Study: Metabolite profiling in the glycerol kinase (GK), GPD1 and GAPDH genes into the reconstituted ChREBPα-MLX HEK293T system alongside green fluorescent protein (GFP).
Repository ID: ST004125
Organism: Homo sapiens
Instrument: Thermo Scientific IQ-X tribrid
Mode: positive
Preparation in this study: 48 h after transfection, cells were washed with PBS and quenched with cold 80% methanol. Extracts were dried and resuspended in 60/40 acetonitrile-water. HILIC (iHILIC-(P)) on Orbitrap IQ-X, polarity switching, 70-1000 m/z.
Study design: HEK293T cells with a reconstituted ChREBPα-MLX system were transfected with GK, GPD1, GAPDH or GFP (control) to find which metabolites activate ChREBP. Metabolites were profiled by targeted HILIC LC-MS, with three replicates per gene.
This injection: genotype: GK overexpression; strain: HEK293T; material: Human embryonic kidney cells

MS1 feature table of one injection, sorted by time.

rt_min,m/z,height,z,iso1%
6.71,283.042,1.9e5,-,-
6.71,255.108,1.2e5,-,-
6.71,116.066,1.1e5,-,-
6.71,360.063,1.1e5,-,-
6.71,165.058,1.1e5,-,-
6.71,476.230,1.0e5,-,-
6.71,272.134,1.0e5,-,-
6.71,375.224,7.9e4,-,-
6.71,306.112,4.5e4,-,-
6.73,277.090,2.9e5,-,-
6.73,233.150,1.8e5,-,-
6.73,178.108,6.0e4,-,-
6.73,357.141,4.8e4,-,-
6.76,131.045,2.4e5,-,-
6.76,163.072,1.4e5,-,-
6.76,260.150,1.2e5,-,-
6.76,145.061,5.6e4,-,-
6.76,429.156,4.6e4,-,-
6.76,106.050,4.4e4,-,-
6.79,213.064,6.7e5,-,-
6.79,294.112,4.2e5,1,11
6.79,397.256,4.0e5,1,17
6.79,112.076,3.1e5,-,-
6.79,130.086,2.8e5,-,-
6.79,143.082,2.7e5,-,-
6.79,197.090,2.5e5,-,-
6.79,129.102,1.9e5,-,-
6.79,269.081,1.4e5,-,-
6.79,119.083,1.3e5,-,-
6.79,84.081,1.2e5,-,-
6.79,298.115,9.3e4,-,-
6.79,365.175,8.3e4,-,-
6.79,157.097,8.1e4,-,-
6.79,186.124,7.2e4,-,-
6.79,82.065,6.9e4,-,-
6.79,176.105,6.4e4,-,-
6.79,177.069,6.0e4,-,-
6.79,300.203,6.0e4,-,-
6.79,226.181,5.5e4,-,-
6.79,261.108,4.8e4,-,-
6.79,272.126,4.2e4,-,-
6.79,201.124,4.1e4,-,-
6.79,125.107,4.1e4,-,-
6.79,239.149,3.8e4,-,-
6.79,157.061,3.6e4,-,-
6.79,300.278,3.4e4,-,-
6.79,88.022,3.2e4,-,-
6.79,322.188,3.2e4,-,-
6.81,385.220,4.2e5,1,23
6.81,332.076,3.9e5,-,-
6.81,357.214,3.9e5,1,16
6.81,290.135,2.7e5,-,-
6.81,100.112,2.2e5,-,-
6.81,168.066,2.0e5,-,-
6.81,266.056,1.9e5,-,-
6.81,194.118,1.8e5,-,-
6.81,333.052,1.4e5,-,-
6.81,250.082,1.4e5,-,-
6.81,300.069,1.4e5,-,-
6.81,306.062,1.3e5,-,-
6.81,234.078,1.2e5,-,-
6.81,167.082,9.8e4,-,-
6.81,207.124,9.6e4,-,-
6.81,221.114,8.9e4,-,-
6.81,236.059,8.6e4,-,-
6.81,332.146,8.0e4,-,-
6.81,267.101,7.7e4,-,-
6.81,112.087,7.0e4,-,-
6.81,166.072,6.8e4,-,-
6.81,864.383,6.8e4,-,-
6.81,210.089,4.3e4,-,-
6.81,170.081,3.9e4,-,-
6.81,166.098,3.9e4,-,-
6.84,208.064,5.4e5,-,-
6.84,122.081,4.5e5,-,-
6.84,293.081,3.9e5,-,-
6.84,190.108,3.2e5,-,-
6.84,88.112,2.8e5,-,-
6.84,132.077,2.7e5,-,-
6.84,235.075,1.8e5,-,-
6.84,371.241,1.8e5,-,-
6.84,134.027,1.7e5,-,-
6.84,322.036,1.6e5,-,-
6.84,306.077,1.6e5,-,-
6.84,158.154,1.5e5,-,-
6.84,150.055,1.5e5,-,-
6.84,288.203,1.4e5,-,-
6.84,304.133,1.3e5,-,-
6.84,290.171,9.7e4,-,-
6.84,246.134,9.5e4,-,-
6.84,316.187,9.3e4,-,-
6.84,283.096,8.3e4,-,-
6.84,220.647,8.3e4,-,-
6.84,279.048,7.6e4,-,-
6.84,299.135,7.4e4,-,-
6.84,113.071,5.9e4,-,-
6.84,142.087,5.1e4,-,-
6.84,120.102,5.0e4,-,-
6.84,388.055,4.9e4,-,-
6.84,179.064,4.8e4,-,-
6.84,365.208,4.4e4,-,-
6.84,127.087,4.2e4,-,-
6.84,112.051,4.1e4,-,-
6.84,117.102,3.6e4,-,-
6.84,128.144,3.4e4,-,-
6.84,71.069,3.3e4,-,-
6.84,240.160,3.2e4,-,-
6.86,231.098,6.4e5,1,7
6.86,321.123,6.4e5,-,-
6.86,104.107,5.8e5,-,-
6.86,180.087,4.3e5,-,-
6.86,83.060,4.0e5,-,-
6.86,162.076,3.7e5,-,-
6.86,76.039,3.6e5,-,-
6.86,342.167,3.5e5,-,-
6.86,298.097,3.3e5,1,13
6.86,294.119,3.2e5,-,-
6.86,283.042,3.1e5,-,-
6.86,218.114,3.1e5,-,-
6.86,86.060,3.1e5,-,-
6.86,123.055,2.7e5,-,-
6.86,233.059,2.7e5,-,-
6.86,289.238,2.7e5,1,22
6.86,245.113,2.5e5,-,-
6.86,286.140,2.4e5,-,-
6.86,99.055,2.2e5,-,-
6.86,352.093,2.2e5,-,-
6.86,100.039,2.1e5,-,-
6.86,74.096,2.0e5,-,-
6.86,216.087,2.0e5,-,-
6.86,246.109,1.9e5,-,-
6.86,328.151,1.7e5,-,-
6.86,88.076,1.6e5,-,-
6.86,208.170,1.5e5,-,-
6.86,360.141,1.5e5,-,-
6.86,321.949,1.4e5,-,-
6.86,95.060,1.2e5,-,-
6.86,247.167,1.1e5,-,-
6.86,399.188,1.1e5,-,-
6.86,92.037,1.1e5,-,-
6.86,306.264,1.1e5,-,-
6.86,187.127,1.1e5,-,-
6.86,212.165,1.0e5,-,-
6.86,172.153,9.9e4,-,-
6.86,155.082,9.7e4,-,-
6.86,194.154,9.4e4,-,-
6.86,304.151,9.0e4,-,-
6.86,344.193,8.2e4,-,-
6.86,101.071,7.8e4,-,-
6.86,247.104,7.5e4,-,-
6.86,330.130,7.3e4,-,-
6.86,320.092,6.8e4,-,-
6.86,218.139,6.6e4,-,-
6.86,191.038,6.4e4,-,-
6.86,400.245,5.9e4,-,-
6.86,165.114,5.9e4,-,-
6.86,277.086,5.8e4,-,-
6.86,243.146,5.6e4,-,-
6.86,151.097,5.5e4,-,-
6.86,123.079,5.2e4,-,-
6.86,200.184,5.2e4,-,-
6.86,226.144,5.1e4,-,-
6.86,260.186,4.9e4,-,-
6.86,158.082,4.7e4,-,-
6.86,402.145,4.5e4,-,-
6.86,185.092,4.5e4,-,-
6.86,269.108,4.4e4,-,-
6.86,149.024,4.3e4,-,-
6.86,172.097,4.2e4,-,-
6.86,87.055,3.5e4,-,-
6.86,103.087,3.1e4,-,-
6.89,266.124,6.5e5,1,13
6.89,163.978,3.7e5,-,-
6.89,574.095,2.8e5,-,-
6.89,168.077,2.6e5,-,-
6.89,265.086,2.4e5,-,-
6.89,398.034,2.0e5,-,-
6.89,539.022,2.0e5,-,-
6.89,285.120,1.4e5,-,-
6.89,523.049,1.3e5,-,-
6.89,195.080,1.3e5,-,-
6.89,414.008,1.2e5,-,-
6.89,249.158,1.2e5,-,-
6.89,274.188,1.1e5,-,-
6.89,201.621,8.3e4,-,-
6.89,253.086,8.3e4,-,-
6.89,220.082,5.9e4,-,-
6.89,263.124,5.6e4,-,-
6.89,131.118,4.6e4,-,-
6.89,85.028,4.0e4,-,-
6.89,186.088,3.1e4,-,-
6.91,127.021,4.9e5,-,-
6.91,148.004,2.8e5,-,-
6.91,116.074,1.7e5,-,-
6.91,518.093,1.4e5,-,-
6.91,116.076,8.4e4,-,-
6.91,371.157,5.1e4,-,-
6.91,914.066,4.3e4,-,-
6.94,207.639,1.5e5,-,-
6.94,145.044,3.5e4,-,-
